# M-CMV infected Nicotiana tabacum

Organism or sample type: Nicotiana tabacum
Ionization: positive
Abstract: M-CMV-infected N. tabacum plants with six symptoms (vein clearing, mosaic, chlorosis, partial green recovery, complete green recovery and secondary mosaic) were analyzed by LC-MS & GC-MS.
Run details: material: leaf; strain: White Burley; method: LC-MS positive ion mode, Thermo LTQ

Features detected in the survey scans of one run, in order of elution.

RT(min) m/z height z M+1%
1.27 352.3 2.7e4 1 23
1.27 513.5 1.3e4 - -
1.27 401.5 1.1e4 - -
1.27 292.2 2.9e4 - -
1.27 213.0 1.3e4 - -
1.28 316.1 2.2e4 - -
1.28 522.0 2.1e4 1 36
1.28 237.0 1.6e4 - -
1.28 82.5 1.2e4 - -
1.28 173.1 1.1e4 - -
1.28 215.1 2.8e4 - -
1.28 344.3 1.3e4 - -
1.28 450.1 1.1e4 - -
1.28 297.1 1.0e4 - -
1.29 227.1 3.2e4 - -
1.29 118.1 3.0e4 - -
1.29 341.3 2.5e4 1 36
1.29 296.8 1.5e4 - -
1.29 246.2 1.2e4 - -
1.29 230.2 1.1e4 - -
1.29 120.1 1.1e4 - -
1.30 482.3 1.8e4 1 31
1.30 338.9 2.7e4 - -
1.31 439.0 4.4e4 - -
1.31 331.3 2.2e4 - -
1.31 245.2 1.7e4 - -
1.31 434.3 1.1e4 1 40
1.31 308.2 1.1e4 - -
1.32 107.0 4.8e4 - -
1.32 233.9 3.4e4 - -
1.32 129.1 2.2e4 - -
1.32 366.1 1.7e4 - -
1.32 235.0 1.4e4 - -
1.32 296.2 1.2e4 - -
1.32 206.2 5.8e4 - -
1.32 289.3 2.7e4 - -
1.32 288.1 2.1e4 - -
1.32 321.8 1.9e4 - -
1.32 411.0 1.3e4 - -
1.32 265.4 1.2e4 - -
